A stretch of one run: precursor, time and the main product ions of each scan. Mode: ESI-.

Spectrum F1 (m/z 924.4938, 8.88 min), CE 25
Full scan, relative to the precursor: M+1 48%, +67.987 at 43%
152.994 <20.54>, 205.982 <3.15>, 262.008 <4.87>, 280.018 <2.63>,
283.262 <30.62>, 327.231 <6.40>, 419.253 <30.03>, 459.248 <2.64>,
463.227 <3.84>, 546.278 <29.37>, 590.245 <9.00>, 769.475 <13.75>,
856.507 <100.00>, 924.497 <19.52>

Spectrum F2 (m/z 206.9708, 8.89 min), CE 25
118.991 <15.01>, 121.028 <3.10>, 161.044 <5.13>, 162.981 <100.00>,
164.894 <3.61>, 206.971 <42.70>

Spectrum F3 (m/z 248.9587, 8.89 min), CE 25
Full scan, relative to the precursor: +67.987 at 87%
112.984 <100.00>, 180.910 <18.75>

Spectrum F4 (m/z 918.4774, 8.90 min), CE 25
112.984 <81.98>, 236.948 <9.61>, 254.958 <27.64>, 295.983 <25.42>,
303.164 <9.52>, 608.252 <16.80>, 627.675 <8.83>, 647.695 <10.00>,
831.442 <22.53>, 918.481 <100.00>

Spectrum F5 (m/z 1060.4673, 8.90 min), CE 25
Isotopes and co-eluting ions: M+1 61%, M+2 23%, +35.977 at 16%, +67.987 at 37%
97.957 <11.58>, 135.072 <11.97>, 283.260 <17.03>, 308.200 <14.01>,
364.201 <14.43>, 384.238 <13.62>, 418.227 <14.06>, 419.255 <29.91>,
546.277 <14.40>, 590.270 <14.11>, 856.507 <100.00>, 924.490 <67.04>

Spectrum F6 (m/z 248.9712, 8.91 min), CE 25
112.984 <77.29>, 136.908 <1.80>, 180.910 <15.52>, 248.971 <100.00>

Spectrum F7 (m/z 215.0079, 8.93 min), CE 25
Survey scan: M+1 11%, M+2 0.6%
214.958 <0.82>, 215.008 <100.00>, 215.127 <0.61>

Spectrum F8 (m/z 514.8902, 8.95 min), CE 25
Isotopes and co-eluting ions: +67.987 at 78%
105.904 <11.88>, 174.954 <100.00>, 242.941 <56.59>

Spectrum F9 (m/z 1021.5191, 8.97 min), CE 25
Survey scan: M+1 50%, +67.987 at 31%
110.940 <4.17>, 222.999 <2.74>, 241.010 <17.97>, 283.262 <14.20>,
303.230 <18.44>, 419.253 <11.61>, 552.200 <3.11>, 581.307 <11.47>,
609.766 <2.77>, 616.002 <2.80>, 765.830 <3.37>, 885.546 <100.00>,
931.578 <2.91>

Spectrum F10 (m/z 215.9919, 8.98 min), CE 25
144.007 <2.00>, 215.992 <100.00>

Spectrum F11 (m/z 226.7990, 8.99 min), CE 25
109.917 <1.28>, 126.903 <5.68>, 144.905 <1.20>, 158.977 <2.87>,
165.127 <1.48>, 183.101 <1.84>, 183.137 <2.63>, 226.799 <100.00>

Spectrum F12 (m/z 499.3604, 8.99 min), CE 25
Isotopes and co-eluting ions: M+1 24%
104.955 <8.70>, 110.926 <8.07>, 123.001 <7.76>, 125.095 <87.35>,
187.096 <45.87>, 243.122 <34.79>, 255.231 <100.00>, 261.131 <43.09>,
468.766 <8.11>, 499.362 <41.43>

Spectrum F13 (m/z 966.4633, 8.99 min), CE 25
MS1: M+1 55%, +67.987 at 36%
283.241 <43.33>, 307.990 <35.96>, 327.230 <100.00>, 536.389 <34.84>,
762.505 <90.19>

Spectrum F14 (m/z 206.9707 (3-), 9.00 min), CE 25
118.991 <11.47>, 121.028 <4.46>, 161.044 <8.63>, 162.981 <100.00>,
206.971 <55.66>, 301.536 <6.11>

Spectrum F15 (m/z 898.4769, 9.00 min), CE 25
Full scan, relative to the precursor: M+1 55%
88.122 <7.48>, 112.984 <21.18>, 197.227 <9.95>, 247.824 <8.80>,
255.232 <47.73>, 283.242 <30.69>, 327.230 <87.79>, 408.421 <8.84>,
452.277 <10.11>, 762.506 <100.00>

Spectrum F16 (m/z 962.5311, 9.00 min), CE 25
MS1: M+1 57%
88.031 <4.36>, 98.086 <4.29>, 112.984 <100.00>, 180.971 <8.36>,
228.024 <4.19>

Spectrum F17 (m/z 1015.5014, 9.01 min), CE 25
130.925 <7.53>, 236.945 <12.13>, 311.196 <9.18>, 367.377 <8.54>,
371.004 <11.03>, 398.999 <37.45>, 417.009 <100.00>, 424.125 <7.37>,
528.726 <8.15>, 635.823 <10.16>, 637.260 <18.41>, 683.269 <24.52>,
703.239 <16.14>

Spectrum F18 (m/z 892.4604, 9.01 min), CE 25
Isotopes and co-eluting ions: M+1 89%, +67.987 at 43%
114.026 <16.37>, 231.878 <22.72>, 297.998 <26.68>, 312.846 <15.38>,
348.274 <16.81>, 457.187 <24.33>, 536.227 <49.85>, 557.723 <18.42>,
608.220 <22.20>, 719.974 <16.60>, 892.461 <100.00>

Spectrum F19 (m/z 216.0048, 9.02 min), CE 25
144.007 <100.00>

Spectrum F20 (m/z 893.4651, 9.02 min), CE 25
110.932 <37.30>, 348.748 <42.02>, 498.235 <44.24>, 536.232 <72.22>,
893.468 <100.00>

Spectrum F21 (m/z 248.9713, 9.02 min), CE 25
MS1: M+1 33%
110.936 <0.95>, 152.046 <0.96>, 248.971 <100.00>

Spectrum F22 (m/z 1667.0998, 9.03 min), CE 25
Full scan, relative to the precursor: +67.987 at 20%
78.957 <3.99>, 98.393 <3.56>, 152.994 <5.41>, 223.000 <4.04>,
241.010 <19.98>, 283.262 <19.89>, 297.036 <2.27>, 301.554 <2.65>,
303.231 <21.26>, 419.254 <11.78>, 581.307 <10.58>, 599.320 <2.22>,
885.545 <100.00>, 886.547 <9.12>

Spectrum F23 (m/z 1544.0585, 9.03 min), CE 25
84.626 <7.00>, 123.450 <7.62>, 141.963 <7.17>, 197.218 <8.99>,
255.231 <75.49>, 283.241 <35.25>, 292.117 <7.62>, 301.530 <38.53>,
301.572 <14.59>, 327.231 <98.93>, 395.467 <8.57>, 452.275 <21.97>,
492.209 <8.27>, 762.504 <100.00>

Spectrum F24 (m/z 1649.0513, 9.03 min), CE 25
78.957 <2.69>, 98.393 <3.59>, 152.994 <5.32>, 222.999 <4.95>,
241.010 <18.87>, 283.262 <20.78>, 297.036 <2.52>, 301.515 <2.42>,
301.557 <6.84>, 303.231 <21.08>, 419.254 <13.32>, 581.309 <9.03>,
885.544 <100.00>, 886.547 <11.60>

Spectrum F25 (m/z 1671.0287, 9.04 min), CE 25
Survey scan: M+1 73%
78.957 <12.50>, 241.010 <28.49>, 283.262 <35.47>, 284.265 <18.53>,
303.230 <36.28>, 304.234 <17.26>, 419.254 <14.10>, 420.255 <12.45>,
581.305 <13.46>, 582.311 <9.24>, 885.547 <60.21>, 886.549 <100.00>,
887.550 <98.73>, 888.550 <40.82>

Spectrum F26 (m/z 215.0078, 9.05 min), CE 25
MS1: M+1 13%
214.958 <0.92>, 215.008 <100.00>

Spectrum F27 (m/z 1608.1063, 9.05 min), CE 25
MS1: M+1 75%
87.655 <7.50>, 127.276 <6.40>, 168.043 <9.82>, 237.024 <7.14>,
255.231 <28.56>, 302.828 <6.57>, 303.230 <100.00>, 480.303 <10.31>,
484.169 <7.34>, 576.053 <6.96>, 634.618 <6.79>, 766.532 <85.99>,
922.294 <7.46>, 1475.538 <7.54>

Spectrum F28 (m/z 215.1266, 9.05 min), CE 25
214.958 <0.85>, 215.008 <100.00>, 215.126 <0.62>

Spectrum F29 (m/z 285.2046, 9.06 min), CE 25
285.134 <10.84>, 285.170 <17.47>, 285.205 <100.00>, 285.239 <17.38>

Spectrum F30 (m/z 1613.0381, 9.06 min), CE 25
87.656 <5.63>, 255.231 <51.07>, 283.241 <27.51>, 303.232 <14.56>,
304.235 <9.41>, 327.231 <76.22>, 452.278 <11.82>, 579.597 <6.20>,
762.503 <100.00>, 830.496 <13.22>

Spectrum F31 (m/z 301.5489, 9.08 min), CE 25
102.863 <67.05>, 142.190 <61.89>, 168.044 <100.00>, 211.974 <68.92>

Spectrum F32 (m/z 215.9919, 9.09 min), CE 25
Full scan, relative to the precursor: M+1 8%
144.007 <2.31>, 215.991 <100.00>

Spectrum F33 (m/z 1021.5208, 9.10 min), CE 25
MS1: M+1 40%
89.104 <4.38>, 222.998 <4.62>, 241.011 <14.75>, 247.745 <4.09>,
283.262 <13.94>, 303.231 <18.87>, 419.255 <12.92>, 530.980 <4.57>,
581.304 <14.16>, 885.544 <100.00>

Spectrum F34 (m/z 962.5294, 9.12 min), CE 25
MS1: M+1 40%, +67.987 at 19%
112.984 <100.00>, 132.944 <4.06>, 144.906 <6.19>, 180.971 <8.15>,
333.855 <4.79>, 465.923 <4.30>

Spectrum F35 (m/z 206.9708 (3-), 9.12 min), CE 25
118.991 <10.64>, 121.028 <2.88>, 161.044 <6.91>, 162.981 <100.00>,
164.894 <3.12>, 206.971 <57.81>

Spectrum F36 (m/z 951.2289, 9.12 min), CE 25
91.020 <69.34>, 95.969 <16.93>, 149.008 <28.61>, 165.039 <100.00>,
223.027 <75.44>, 253.856 <16.38>, 508.170 <15.61>, 904.501 <17.41>

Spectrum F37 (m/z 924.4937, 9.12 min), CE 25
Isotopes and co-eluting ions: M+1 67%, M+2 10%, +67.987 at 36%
112.984 <10.31>, 141.019 <2.88>, 168.054 <3.18>, 276.833 <2.89>,
281.247 <42.94>, 283.240 <24.38>, 327.231 <77.44>, 465.880 <3.54>,
478.290 <15.78>, 568.190 <6.89>, 699.780 <3.63>, 788.519 <100.00>,
856.506 <16.06>, 924.499 <3.37>

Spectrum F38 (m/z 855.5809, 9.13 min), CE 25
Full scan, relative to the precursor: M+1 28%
96.958 <10.96>, 123.004 <6.04>, 281.247 <25.98>, 282.249 <38.48>,
283.253 <16.69>, 303.230 <66.26>, 304.234 <100.00>, 305.236 <46.22>,
306.239 <12.02>, 456.129 <6.93>, 507.494 <6.62>, 774.662 <7.37>,
794.555 <16.60>, 795.559 <68.07>

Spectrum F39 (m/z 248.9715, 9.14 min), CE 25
101.899 <0.63>, 112.984 <21.69>, 154.972 <0.76>, 173.077 <0.79>,
180.911 <4.07>, 188.988 <0.84>, 197.212 <0.73>, 248.971 <100.00>

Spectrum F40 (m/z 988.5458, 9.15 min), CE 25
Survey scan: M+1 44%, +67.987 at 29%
112.984 <100.00>, 144.890 <2.73>, 180.971 <5.84>, 236.218 <2.72>,
237.811 <2.77>, 261.276 <3.02>, 563.041 <2.90>, 920.466 <2.78>

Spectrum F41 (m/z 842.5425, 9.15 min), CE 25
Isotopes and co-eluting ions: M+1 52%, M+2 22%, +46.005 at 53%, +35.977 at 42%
213.138 <8.58>, 281.247 <31.52>, 303.230 <100.00>, 327.190 <8.78>,
344.927 <8.11>, 792.552 <45.70>

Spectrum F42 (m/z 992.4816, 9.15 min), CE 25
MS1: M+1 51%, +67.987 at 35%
78.051 <13.00>, 84.086 <16.09>, 112.984 <44.90>, 281.246 <38.31>,
283.240 <22.84>, 327.232 <76.07>, 403.732 <14.36>, 478.288 <27.49>,
506.837 <16.38>, 788.531 <100.00>, 856.506 <27.25>

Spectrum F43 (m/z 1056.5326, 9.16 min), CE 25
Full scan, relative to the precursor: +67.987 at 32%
88.052 <6.95>, 112.984 <100.00>, 196.123 <6.71>, 339.735 <6.83>,
459.363 <7.29>, 510.891 <7.29>, 525.364 <6.54>, 588.200 <6.43>,
920.476 <10.06>

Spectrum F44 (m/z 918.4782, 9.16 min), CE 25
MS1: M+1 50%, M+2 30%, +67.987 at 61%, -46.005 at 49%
78.957 <19.92>, 158.976 <19.91>, 297.999 <27.59>, 448.154 <16.82>,
457.188 <30.20>, 538.609 <17.93>, 562.240 <45.43>, 622.353 <18.05>,
765.129 <18.85>, 802.616 <19.46>, 918.472 <100.00>

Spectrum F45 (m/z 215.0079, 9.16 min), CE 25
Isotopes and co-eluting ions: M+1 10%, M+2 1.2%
214.958 <0.95>, 215.008 <100.00>, 215.127 <0.55>

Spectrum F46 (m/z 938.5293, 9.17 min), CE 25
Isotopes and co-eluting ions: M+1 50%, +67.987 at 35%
112.984 <100.00>, 180.971 <7.15>

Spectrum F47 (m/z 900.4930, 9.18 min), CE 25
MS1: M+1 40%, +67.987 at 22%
76.031 <6.72>, 152.994 <12.49>, 167.931 <6.90>, 228.988 <12.10>,
246.254 <6.76>, 283.263 <19.24>, 303.230 <7.92>, 419.254 <26.29>,
546.276 <27.34>, 566.248 <11.16>, 745.472 <11.37>, 832.337 <7.43>,
832.508 <100.00>, 900.492 <21.85>

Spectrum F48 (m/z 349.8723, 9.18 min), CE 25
126.903 <9.89>, 328.380 <3.08>, 349.872 <100.00>

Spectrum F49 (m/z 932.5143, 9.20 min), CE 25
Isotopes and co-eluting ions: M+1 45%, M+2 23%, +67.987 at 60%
118.965 <3.85>, 146.959 <41.65>, 174.954 <100.00>, 475.199 <2.63>,
593.011 <2.45>

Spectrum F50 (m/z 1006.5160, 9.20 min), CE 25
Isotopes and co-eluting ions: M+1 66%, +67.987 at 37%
112.984 <100.00>, 126.208 <6.07>, 180.971 <14.26>, 183.661 <6.29>,
301.531 <12.61>, 301.564 <7.57>, 524.304 <6.52>

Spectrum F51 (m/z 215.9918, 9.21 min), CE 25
144.007 <2.65>, 215.992 <100.00>

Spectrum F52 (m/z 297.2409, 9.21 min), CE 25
154.997 <2.19>, 297.241 <100.00>

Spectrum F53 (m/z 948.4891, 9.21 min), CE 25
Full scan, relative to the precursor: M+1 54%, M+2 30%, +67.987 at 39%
102.947 <34.69>, 140.817 <4.30>, 146.937 <100.00>, 172.035 <5.04>,
188.012 <4.89>, 190.927 <52.25>, 244.147 <4.48>, 391.387 <4.06>,
422.239 <5.32>, 432.814 <4.72>, 502.030 <5.06>, 884.617 <4.87>

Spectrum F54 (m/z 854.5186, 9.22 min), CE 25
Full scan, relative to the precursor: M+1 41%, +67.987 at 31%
79.955 <4.90>, 96.958 <100.00>, 99.061 <2.89>, 257.257 <3.95>,
273.848 <3.31>, 281.248 <8.39>, 282.251 <4.87>, 303.232 <14.69>,
304.234 <15.41>, 683.398 <3.39>, 793.554 <4.16>, 794.559 <9.34>

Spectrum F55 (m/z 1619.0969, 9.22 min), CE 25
95.727 <3.05>, 102.955 <10.49>, 152.994 <4.11>, 222.997 <5.22>,
229.582 <5.47>, 241.009 <15.39>, 279.231 <20.94>, 283.262 <15.65>,
301.547 <3.14>, 419.253 <9.78>, 581.303 <7.28>, 626.135 <3.16>,
861.545 <100.00>, 862.550 <5.23>

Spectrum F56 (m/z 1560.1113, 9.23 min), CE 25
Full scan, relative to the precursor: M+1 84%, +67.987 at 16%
255.231 <28.15>, 279.231 <100.00>, 301.519 <2.80>, 301.562 <4.75>,
480.307 <4.97>, 742.535 <74.22>, 802.563 <3.38>

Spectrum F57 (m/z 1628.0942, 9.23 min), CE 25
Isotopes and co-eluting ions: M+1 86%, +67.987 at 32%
98.268 <4.55>, 108.994 <4.30>, 112.984 <100.00>, 144.896 <5.34>,
148.776 <3.96>, 150.216 <3.95>, 207.201 <4.24>, 221.556 <4.98>,
229.928 <5.18>, 279.230 <12.38>, 513.011 <4.17>, 742.533 <12.26>,
756.272 <4.71>, 1071.392 <4.39>

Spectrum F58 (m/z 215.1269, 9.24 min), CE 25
215.008 <100.00>, 215.047 <0.62>, 215.057 <0.98>, 215.126 <0.56>

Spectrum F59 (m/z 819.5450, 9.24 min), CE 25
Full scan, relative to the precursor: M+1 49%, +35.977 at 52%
142.009 <69.82>, 144.895 <73.05>, 244.081 <77.64>, 279.231 <100.00>,
396.919 <80.13>

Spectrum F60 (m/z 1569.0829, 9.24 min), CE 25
78.957 <19.54>, 98.265 <4.78>, 152.994 <40.43>, 283.262 <100.00>,
301.530 <12.54>, 303.231 <30.00>, 419.254 <85.25>, 437.263 <34.23>,
439.221 <15.31>, 723.492 <94.04>, 810.525 <58.30>, 1044.876 <4.98>,
1198.569 <5.04>, 1356.146 <5.89>

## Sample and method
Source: Mus musculus
Acquired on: Thermo Q Exactive Plus Orbitrap
Study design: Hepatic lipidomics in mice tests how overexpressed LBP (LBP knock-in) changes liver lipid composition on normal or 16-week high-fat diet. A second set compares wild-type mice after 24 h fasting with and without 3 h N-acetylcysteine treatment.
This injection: treatment: normal diet; time: 16 weeks; material: liver; method: negative mode, reversed phase C18; genotype: wild type
Project: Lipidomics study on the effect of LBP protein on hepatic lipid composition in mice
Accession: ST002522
